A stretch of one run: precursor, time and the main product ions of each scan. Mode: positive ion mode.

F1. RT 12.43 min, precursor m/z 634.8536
m/z 200.9500:18  214.1820:6  218.9182:8  220.9508:6  225.0560:24  226.8970:8  226.9503:100  226.9691:19  226.9852:8  242.9262:14  282.9977:7  294.9114:8  294.9367:13  294.9806:6  335.9194:7  356.9012:7  361.0358:17  362.9219:47  362.9532:6  363.0158:6  363.9449:6  384.9683:6  398.8643:12  426.7987:10  430.9118:52  450.8881:7  497.0031:11  498.9000:6.

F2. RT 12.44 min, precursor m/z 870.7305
m/z 200.9504:10  219.2081:6  225.0544:7  226.9499:100  237.2256:13  242.9332:8  245.2253:11  256.9601:10  263.2379:8  327.0056:6  362.9208:13  418.8122:6  430.9165:17  484.8686:6  573.4771:37  573.4916:43  573.5108:18  573.5438:14  574.4878:15  574.5095:10  575.4989:15  595.4645:9  599.4803:8  599.4994:30  600.5088:7  626.9008:6  661.9006:8  853.7254:9.

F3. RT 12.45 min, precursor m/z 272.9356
m/z 201.0574:15  204.9572:20  213.0030:18  215.8835:11  218.0143:9  220.1872:15  225.0406:41  225.0524:100  226.0545:19  227.0198:8  227.1352:7  230.1861:13  231.1020:25  237.1733:21  237.2346:19  241.0838:20  241.0957:17  244.2745:18  255.1766:7.

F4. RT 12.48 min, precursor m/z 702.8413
m/z 199.1369:5  200.9534:9  216.9237:9  225.0563:14  226.0487:5  226.9498:100  294.9333:6  361.0248:6  362.9305:17  362.9940:7  363.9287:6  395.0084:7  430.9152:52  431.9291:6  432.9153:5  446.8845:5  448.8865:6  457.8838:7  498.9038:14  502.9552:5  528.8227:5  566.8862:8  569.3788:5  570.9432:5  574.8490:5  657.9747:5  672.1129:5  686.9025:6.

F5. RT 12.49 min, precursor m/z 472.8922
m/z 197.8815:21  200.9496:100  200.9674:47  201.9570:15  208.8834:19  209.8869:20  216.0050:11  225.0428:20  226.8945:19  226.9509:47  236.8736:17  240.9198:10  268.9071:16  273.8891:11  290.8710:15  292.9247:15  293.0330:10  294.9094:17  294.9202:10  294.9384:16  306.8609:17  336.9200:22  336.9351:19  356.9145:15  367.8148:11  369.9787:10  407.0214:35  413.9829:10.

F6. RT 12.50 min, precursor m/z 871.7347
m/z 200.9554:7  216.9208:6  226.9516:100  242.9224:8  263.2367:11  284.8988:7  284.9603:7  288.9237:12  362.9253:10  409.9170:7  424.8958:9  445.0659:6  508.8097:6  524.8337:7  566.9051:6  573.4844:34  573.4899:39  574.4625:7  574.4959:9  595.4536:7  599.5054:26  601.5186:9  634.8757:6  686.8795:7  714.8173:6  778.6734:6  871.7234:9  871.7462:16.

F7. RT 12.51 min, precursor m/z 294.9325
m/z 203.0670:13  205.1194:6  219.8739:7  220.9352:9  221.0080:9  225.0544:100  225.1164:7  226.9534:69  226.9703:21  227.0498:12  227.0970:11  233.1684:7  234.9155:8  235.0492:6  237.1120:6  242.0807:7  243.1370:8  244.1621:8  245.2301:7  256.2904:4  256.9476:7  261.0717:8  261.2770:10  283.9565:7  293.1798:10.

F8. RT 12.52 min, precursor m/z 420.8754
m/z 195.0920:14  195.1048:13  195.1219:14  216.9238:71  216.9642:30  218.9153:51  218.9294:36  225.0559:48  226.9496:100  226.9691:17  232.8927:22  259.1484:16  262.8382:13  276.9911:19  281.9223:14  284.9660:14  286.9073:14  288.9204:32  305.0399:14  319.9903:17  322.9670:23  324.9672:21  344.9874:14  346.9549:15  354.9962:14  355.0150:21  380.8668:16  386.3564:15.

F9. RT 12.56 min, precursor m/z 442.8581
m/z 199.1065:29  219.1752:45  226.9523:100  238.9058:65  240.9141:33  241.0324:36  244.9436:32  273.0335:24  285.0848:27  287.9351:30  291.9622:23  293.0435:24  294.9333:23  304.9757:36  306.8918:29  306.9132:49  317.0424:23  318.9506:23  327.9391:26  336.2829:26  338.1101:25  345.9779:47  361.9934:27  383.7926:28  412.9557:29  412.9762:33  419.0033:24  441.2919:40.

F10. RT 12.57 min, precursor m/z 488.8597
m/z 216.1445:7  216.9211:13  225.0546:37  226.0579:15  226.1288:7  226.9499:100  246.0914:7  248.0404:8  254.9908:7  270.9759:9  274.9415:8  301.9464:8  305.8559:8  320.8480:8  335.8676:8  351.0071:7  352.8998:9  352.9543:8  381.8024:11  407.9656:8  411.7869:7  426.7939:9  428.7976:10  429.8137:7  430.7822:8  430.9983:7  469.7929:20  471.8283:7.

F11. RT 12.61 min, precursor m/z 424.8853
m/z 195.1208:7  198.1270:5  202.1485:7  203.0746:5  203.0855:10  210.1884:4  220.9349:10  220.9511:4  226.9492:23  232.9207:4  239.1518:27  241.1551:4  244.2184:7  245.1203:100  245.1507:7  246.1179:13  246.1618:6  247.1251:5  270.9532:5  288.9221:38  288.9666:10  290.9270:5  291.9834:7  296.9821:4  334.0857:5  353.2419:5  355.0142:9  423.3737:5.

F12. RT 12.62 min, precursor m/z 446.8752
m/z 197.8944:19  198.9544:32  208.8798:36  208.9541:21  223.2095:22  225.0587:57  226.9498:100  242.9294:38  256.9680:31  257.1660:21  260.9258:23  267.9354:19  271.9646:20  272.9454:26  285.0538:20  292.8103:20  293.0645:23  306.8579:21  308.9047:19  311.2930:20  326.9502:20  331.9236:37  338.7972:20  355.1837:24  372.1992:22  378.9512:20  413.3727:20  429.3663:32.

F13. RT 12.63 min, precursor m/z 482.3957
m/z 226.9516:41  239.1316:10  239.1624:9  242.9485:8  277.9045:11  278.9079:23  283.1742:100  283.1978:14  283.2243:10  283.8507:8  294.9701:9  303.1659:9  304.8741:8  306.8928:8  325.0266:9  325.8191:9  327.0443:9  346.9549:9  361.0120:12  361.0268:17  380.8100:10  384.1990:9  384.9686:10  387.9997:15  388.9907:9  432.8021:8  464.7025:10  480.2453:15.

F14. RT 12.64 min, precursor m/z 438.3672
m/z 198.9899:6  204.9269:11  206.9629:5  212.0281:15  226.9493:22  232.9054:10  236.9776:7  239.1494:100  240.1502:10  241.1551:6  242.8721:6  242.9261:9  243.0177:6  256.9182:6  258.9563:6  283.1677:6  283.8662:6  293.1745:6  300.8931:25  305.0212:6  331.9117:6  341.2276:7  342.9863:9  344.9866:8  369.1400:6  371.2076:8  371.2341:6  373.0237:6.

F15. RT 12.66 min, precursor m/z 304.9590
m/z 206.9717:10  212.2352:13  218.9827:20  219.9465:16  231.1439:13  239.1387:16  244.9976:10  245.0335:10  245.1224:100  245.1438:12  245.9593:8  246.9086:6  259.9203:15  260.9826:17  265.8747:10  269.1747:15  273.1777:20  274.0994:20  276.1408:4  276.1663:19  285.0693:9  291.9178:18  299.1043:6.

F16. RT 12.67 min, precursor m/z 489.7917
m/z 200.9424:24  216.9254:80  221.1309:27  225.0491:62  226.9525:97  226.9662:70  238.9210:27  242.8960:22  254.9732:47  265.7948:26  272.9551:24  288.9216:100  294.9412:27  311.1310:27  313.0457:23  314.9576:39  329.8519:27  350.9970:44  354.9241:37  386.9735:23  394.9977:31  413.3291:25  420.8478:27  422.9859:36  424.2998:27  424.8981:48  440.0416:25  481.0260:23.

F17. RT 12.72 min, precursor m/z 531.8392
m/z 200.9500:24  200.9598:16  201.0227:18  208.8824:19  216.9250:21  225.0542:88  226.9491:100  249.0766:24  256.9633:20  285.8139:22  287.8234:18  294.8807:20  301.8294:15  318.7904:20  327.0207:22  329.2200:24  354.8129:21  361.0211:33  370.8508:15  386.9795:18  398.9033:21  418.9939:15  426.8074:23  430.9045:25  465.2230:19  471.7958:45  472.8034:21  516.9017:21.

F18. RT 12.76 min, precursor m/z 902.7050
m/z 198.9567:6  200.9492:4  226.9527:47  226.9752:5  242.9245:5  263.2359:17  264.2409:5  288.9281:5  303.2314:9  362.9200:13  430.9099:5  599.5011:68  599.5725:8  600.5093:26  600.5391:7  601.4958:15  601.5151:13  602.5132:6  621.4883:100  621.5377:10  621.6056:6  622.4911:38  623.4866:9  623.5072:4  899.7800:11  899.8085:4  900.7945:8  900.8157:5.

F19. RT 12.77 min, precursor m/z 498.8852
m/z 200.9598:2  203.0702:3  225.0539:27  225.0726:4  226.0549:8  226.9516:100  226.9875:4  227.0014:3  227.9526:4  247.0938:2  276.9121:3  283.1685:8  283.1737:7  285.2710:3  292.9073:2  293.0429:5  294.9322:9  294.9517:2  302.1512:3  321.3005:3  322.9511:5  324.9001:3  349.0024:2  361.0339:5  362.9301:14  402.9475:3  430.8526:3  430.9093:5.

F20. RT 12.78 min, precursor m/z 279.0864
m/z 195.1348:13  195.9566:14  197.0125:8  201.0336:14  201.0460:77  203.0746:8  203.0920:6  203.8060:4  204.0006:8  205.0154:11  210.0264:4  212.0055:4  213.0119:8  219.0555:100  219.0693:15  219.1141:5  220.0600:18  220.9352:8  226.7501:4  227.8971:5  237.9235:6  238.0704:15  238.1479:6  244.1836:4  249.1869:6  249.8881:8  263.8244:4.

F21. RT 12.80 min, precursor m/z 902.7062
m/z 198.9552:3  226.9517:21  263.2360:13  264.2418:3  303.2309:13  362.9261:3  599.5027:83  600.5043:43  601.5047:20  602.5191:7  621.4850:100  621.5251:6  621.5602:3  621.6235:4  622.4882:47  623.4853:7  623.5216:3  898.7733:6  899.7552:4  899.7863:10  900.7870:5.

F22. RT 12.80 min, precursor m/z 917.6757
m/z 226.9514:100  227.0014:11  227.9514:10  232.9067:8  242.9244:17  268.9505:9  305.2404:9  379.9093:10  394.9271:8  430.9109:10  462.8726:8  562.8124:10  564.9822:10  565.9026:10  744.3945:8  874.4660:8  902.8212:10.

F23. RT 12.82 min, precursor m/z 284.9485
m/z 196.9180:46  200.0494:48  201.1269:44  207.1854:77  209.0382:42  209.9244:44  214.1036:40  216.9284:44  219.0665:65  223.8068:35  223.9191:25  225.0498:46  225.1807:65  227.1421:46  232.9020:42  238.9021:29  240.2289:46  241.9521:40  242.9628:60  245.9762:58  251.1999:100  252.1947:69  253.3093:25  254.1066:48  256.1385:60  259.8710:42  265.1463:81  265.2361:27.

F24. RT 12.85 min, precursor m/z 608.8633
m/z 198.9589:25  200.9528:42  200.9659:22  225.0537:28  226.9539:100  226.9701:14  267.1033:13  272.9348:17  284.9501:16  311.0489:17  312.0416:13  336.9292:67  338.9260:14  404.9037:34  405.0582:15  406.9058:15  414.8665:13  420.8827:14  430.9142:14  432.9156:22  442.8651:13  453.8850:16  472.9048:14  473.8366:14  473.9340:13  540.8914:20  565.9758:18  569.3860:22.

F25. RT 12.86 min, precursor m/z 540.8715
m/z 200.9525:52  200.9696:17  216.9225:11  225.0543:60  226.9526:32  226.9668:10  265.0483:14  267.0980:14  268.9261:11  270.9499:10  271.0363:10  303.0886:9  308.1760:9  311.0392:20  327.1985:23  336.7968:11  336.9284:100  356.1963:9  359.9854:10  368.8652:10  379.0226:12  404.9406:11  430.8997:12  430.9179:16  467.8067:13  515.8955:9  522.5298:9  538.3595:9.

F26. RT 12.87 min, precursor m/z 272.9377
m/z 197.1371:10  204.9593:18  211.0793:21  217.1223:22  225.0503:100  226.0429:11  226.0591:22  226.0752:16  230.1582:8  236.2124:56  237.1568:15  237.2187:45  255.2157:26  255.2360:30  271.1246:22.

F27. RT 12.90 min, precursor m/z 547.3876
m/z 211.0243:7  218.9125:5  218.9229:5  226.9368:6  226.9522:34  232.9144:5  288.9203:6  294.9393:9  305.1399:100  306.1410:31  307.1508:7  323.1509:32  330.8090:5  334.9503:7  336.8046:14  340.9293:4  354.8416:4  362.9274:4  365.1423:4  367.0623:5  409.7903:5  435.0565:4  462.9886:5  477.9729:4  479.2378:4  481.0473:4  489.8011:5  490.8208:6.

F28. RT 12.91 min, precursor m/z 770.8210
m/z 200.9488:7  211.1349:6  216.9249:9  216.9652:7  225.0519:13  226.9512:100  227.9601:10  228.9579:8  258.9641:8  278.8911:11  293.0450:6  362.9247:28  371.1629:6  430.9111:16  441.9130:6  446.8988:6  469.1321:6  480.8516:8  485.0146:6  498.9029:25  504.8374:10  524.9122:8  546.8210:6  566.8980:7  634.8704:16  657.1157:6  688.7709:6  694.8732:6.

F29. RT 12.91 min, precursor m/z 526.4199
m/z 200.9511:14  221.1491:12  225.0537:40  226.9498:100  229.8889:11  242.9261:16  248.0283:11  265.0463:15  283.1784:14  306.8967:15  320.9614:21  322.8684:18  323.8932:14  327.2034:84  327.2289:30  328.2078:18  333.9514:11  349.1682:13  362.9242:11  388.8156:11  400.8882:11  431.1572:11  469.3443:12  470.3232:13  507.5122:16  509.4078:14  514.8737:14  520.0016:18.

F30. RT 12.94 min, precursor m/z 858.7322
m/z 198.9618:6  200.9507:9  216.9181:10  218.9136:6  226.2156:6  226.9506:94  226.9848:6  242.9238:10  263.2325:14  264.2458:6  294.9358:8  299.2537:11  362.9050:6  362.9292:12  396.9041:7  421.0410:6  430.9134:11  540.9000:11  561.4859:100  561.5508:11  562.4901:38  562.4965:37  599.5101:42  600.5018:18  624.8685:7  682.2084:6  841.7418:6  858.7416:47.

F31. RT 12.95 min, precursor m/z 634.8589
m/z 200.9532:7  225.0525:27  225.0654:19  226.9511:100  226.9770:17  229.9662:11  242.9262:16  250.8934:8  257.0139:7  268.9210:7  284.9692:9  294.9339:18  295.9568:7  296.9647:9  351.8192:7  352.8987:8  361.0294:17  362.0219:11  362.9245:85  362.9720:10  363.9249:9  430.8934:12  430.9124:46  431.9249:11  443.0046:8  498.8980:10  570.8151:7  633.2740:10.

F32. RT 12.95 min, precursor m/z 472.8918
m/z 198.9596:9  200.9520:100  208.9120:7  219.8784:14  220.9397:7  224.9993:7  225.0567:12  226.9542:25  236.8763:7  238.8997:7  252.0221:7  268.1359:7  268.9065:15  268.9662:8  270.9792:19  294.9207:40  308.9424:7  311.0336:10  325.2158:9  336.9284:34  340.9338:11  361.0411:8  377.3259:9  377.9030:8  399.0300:8  413.2654:18  446.9377:7  470.3331:7.

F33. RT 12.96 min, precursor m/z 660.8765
m/z 198.9541:10  216.9329:7  220.9300:19  220.9427:14  225.0494:24  226.9492:100  227.9539:10  238.9100:12  247.0288:7  267.0420:8  272.9637:11  314.9662:7  325.0058:9  329.2390:21  359.9744:7  360.9115:13  362.9250:10  365.1042:7  402.9604:8  412.8902:10  430.9054:8  470.8578:8  522.9893:10  527.1942:8  557.7464:9  592.8992:7  592.9191:12  658.3941:7.

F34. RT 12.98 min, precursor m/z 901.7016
m/z 200.9555:8  216.9381:7  226.9520:100  226.9896:7  227.9497:8  242.9240:10  245.2253:11  262.9212:6  264.2398:7  288.9271:8  362.9244:15  368.9043:7  380.8792:6  424.8802:6  430.9083:10  446.8879:6  599.4956:31  599.5097:29  600.4994:43  601.5154:17  621.4856:39  622.4905:22  897.7852:7  898.7681:10  898.7924:10  899.7491:10  899.7650:7  899.8024:6.

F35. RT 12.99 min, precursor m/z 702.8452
m/z 198.9599:6  225.0543:16  226.9511:100  226.9677:15  226.9883:9  226.9980:9  227.9538:7  284.9595:7  289.0264:4  294.9390:5  294.9580:5  315.0318:5  362.9261:29  362.9675:4  380.8817:4  430.9125:41  430.9610:6  431.9736:6  457.8759:4  471.8914:4  498.9049:5  514.8774:4  525.8738:4  564.9762:4  566.8884:5  634.8897:7  657.8836:5  657.9582:5.

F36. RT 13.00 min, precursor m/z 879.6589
m/z 216.9397:6  225.0475:9  226.9500:100  226.9757:13  240.9056:6  242.9251:13  256.9584:7  267.9265:7  278.9128:8  310.9112:8  329.2390:6  353.1383:6  361.0303:9  362.9137:13  362.9385:7  378.9035:7  402.9124:7  430.9128:21  436.8690:7  447.7503:6  458.9674:6  550.8842:7  651.8470:5  671.7966:6  752.9276:8  755.8739:6  783.9404:6  817.3386:6.

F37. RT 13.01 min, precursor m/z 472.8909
m/z 198.9568:8  200.9525:100  200.9780:10  203.9760:8  208.8779:10  214.9309:7  224.9304:7  225.0541:20  226.9529:36  240.9056:9  243.9325:7  268.9283:15  293.1457:8  294.9213:21  294.9563:9  294.9742:7  295.9200:10  315.0728:7  318.9943:7  334.0269:7  336.9234:17  336.9935:7  352.1035:7  369.8197:7  377.9298:7  379.0287:12  402.0078:7  413.2682:10.

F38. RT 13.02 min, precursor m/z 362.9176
m/z 201.8722:7  206.9012:8  225.0527:49  226.0560:9  226.9539:100  226.9829:8  227.0521:15  227.9593:37  228.1121:8  238.9044:7  241.2169:7  243.0821:8  254.8808:8  260.9529:8  262.8953:9  277.9779:9  280.9336:8  281.1389:7  285.1133:8  295.2252:8  295.9542:7  299.1996:8  303.0327:7  305.2464:8  308.9639:8  329.3183:7  360.3172:7  361.1982:8.

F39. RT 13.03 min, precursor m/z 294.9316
m/z 203.0734:79  206.9012:12  208.8833:14  214.0790:8  218.9238:6  219.1413:13  221.1172:27  225.0512:100  225.0681:14  225.0819:12  225.0980:16  226.0554:30  226.0982:16  226.9527:65  227.0498:12  233.2292:19  235.1384:14  236.0830:8  236.1300:6  237.2196:12  244.0999:11  244.9137:10  246.0962:11  250.1762:13  254.8979:14  257.1857:13  274.1704:13  293.1929:12.

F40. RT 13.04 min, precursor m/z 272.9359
m/z 199.2512:7  201.0704:20  203.0668:29  204.9440:8  204.9615:24  207.0796:20  211.0548:18  213.0745:15  216.9261:19  219.2093:15  220.9989:22  221.1878:19  225.0513:100  225.0773:16  225.1210:16  225.1623:16  226.0821:20  228.0566:17  232.9931:17  254.0212:13  255.1326:20  256.1091:17  270.2104:21  271.2128:17.

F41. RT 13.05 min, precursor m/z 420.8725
m/z 198.9532:28  210.9808:11  215.9420:15  216.9212:77  216.9382:17  217.0141:13  218.9191:33  220.9329:14  221.8918:11  224.9419:12  225.0469:21  226.9538:100  239.1556:21  241.0030:11  254.9736:11  270.9557:12  290.0064:14  293.1719:14  319.9930:12  322.9738:13  327.0277:13  351.9915:14  352.1035:13  367.3423:12  390.2840:11  393.4324:12  403.0028:11  408.4456:14.

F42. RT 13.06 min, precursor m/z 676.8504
m/z 200.9509:82  220.9397:13  225.0448:18  225.0559:48  226.9519:100  253.9443:13  259.0079:14  286.9254:15  311.0392:11  311.9146:13  336.9248:51  358.8952:15  362.9182:34  368.4374:11  404.9096:23  405.0044:14  405.0983:10  430.8982:13  447.0154:15  469.9688:13  472.8879:25  472.9071:20  482.8567:16  514.8694:16  540.8818:11  586.8892:10  608.8640:13  613.1753:11.

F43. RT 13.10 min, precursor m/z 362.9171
m/z 195.1219:9  201.9657:8  207.1722:8  217.0276:11  218.0346:8  225.0551:23  226.0555:16  226.9517:100  226.9717:20  227.0546:16  227.9433:11  230.9043:12  233.8983:11  236.8669:10  254.2189:10  269.1570:9  272.9146:9  276.8688:8  288.1117:8  292.9119:15  294.9017:11  294.9333:9  296.9601:11  321.1441:8  322.0034:9  325.8163:8  336.9570:8  336.9851:8.

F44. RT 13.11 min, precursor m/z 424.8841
m/z 195.1301:8  203.0722:21  204.0771:3  204.9374:2  213.1907:3  220.9325:19  225.0569:7  225.1600:2  226.9511:8  233.0492:3  236.9075:4  238.9494:2  239.1472:20  245.1182:100  245.1459:19  246.1189:12  286.0109:3  287.1926:2  288.1663:3  288.9246:31  290.8647:3  297.8005:3  326.9474:4  357.1471:6  387.3266:2  395.0032:3  423.2441:3  423.3544:4.

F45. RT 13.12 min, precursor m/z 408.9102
m/z 195.1165:100  195.1277:40  198.9556:37  208.9784:22  216.9239:24  216.9713:22  220.9352:56  221.1719:23  226.9528:60  246.9807:25  248.2019:25  250.1738:24  256.9721:22  257.1120:24  268.9003:26  270.9795:44  272.9399:22  274.9398:33  278.8924:22  308.0658:24  340.9363:30  371.0631:22  372.1490:24  379.0242:41  379.0525:31  381.0264:44  406.3186:37  407.3419:34.

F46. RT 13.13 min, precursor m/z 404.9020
m/z 195.1219:32  200.9517:100  200.9706:17  200.9880:19  203.0244:16  208.9806:16  213.0298:17  216.9199:33  218.8694:17  220.9283:21  225.0515:29  230.9461:19  243.1418:17  247.2021:16  251.8107:17  267.0741:18  268.9657:29  275.8560:16  279.1685:17  282.8921:17  318.8932:20  326.8838:22  339.0275:30  354.8751:18  355.2760:18  357.0412:18  371.2312:17  385.3431:19.

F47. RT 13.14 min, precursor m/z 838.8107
m/z 198.9549:11  216.9215:12  220.9283:5  226.9512:100  227.9689:6  242.9258:7  253.9505:9  288.9135:7  288.9218:7  294.9376:7  362.9160:9  362.9458:5  362.9695:5  387.9874:6  430.9106:14  446.8844:8  470.9874:5  498.9102:9  540.8954:5  555.8940:5  565.9509:9  566.8841:8  634.8778:9  677.8333:5  702.8576:8  703.9416:5  770.8563:5  791.8293:5.

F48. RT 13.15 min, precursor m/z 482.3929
m/z 195.1225:17  208.8877:11  211.1327:13  222.8655:20  225.0515:52  225.0750:11  226.9322:11  226.9540:50  242.9198:11  254.9908:12  256.9599:10  270.8600:11  273.1220:10  280.8746:12  283.1761:100  293.0379:13  296.8212:12  328.0139:12  345.0637:14  345.0795:15  346.8993:19  368.0526:12  371.2872:11  376.8628:11  379.7950:12  424.8939:13  448.1715:13  480.2482:11.

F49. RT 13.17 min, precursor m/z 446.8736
m/z 194.9295:18  199.0266:18  209.1533:23  216.9302:25  225.0383:23  225.0633:37  226.9558:91  227.1075:24  242.9277:100  243.0224:20  244.9233:20  252.1558:20  262.8947:24  283.8946:22  287.0370:21  287.8883:18  308.8831:19  310.8557:24  320.9247:20  332.8445:19  332.9255:18  335.0069:19  361.0323:23  362.9225:24  364.8585:24  395.7343:22  407.2085:22  419.9846:20.

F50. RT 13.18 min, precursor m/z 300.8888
m/z 197.0189:24  198.0064:26  200.1447:21  214.1775:20  216.9261:26  216.9510:18  231.0974:17  232.8950:17  232.9160:17  237.1214:19  238.1455:17  245.1196:100  246.1202:19  249.1409:23  254.8979:21  255.1937:25  256.8666:21  265.1463:23  271.1220:20  276.9427:17  283.2166:25  283.2321:26  284.9634:19  286.1144:17.

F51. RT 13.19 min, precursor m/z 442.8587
m/z 198.9504:36  200.9532:24  208.9850:26  211.8918:25  221.0785:23  224.8982:22  225.0406:23  226.9391:39  226.9539:100  238.9081:36  240.9031:43  242.9222:26  244.1358:26  260.8921:42  263.1559:27  268.9662:24  280.9713:22  304.9035:48  309.0527:23  325.9992:41  331.0067:26  344.9803:78  346.9920:37  369.1900:25  389.3682:25  391.3280:25  423.6694:34  441.2991:46.
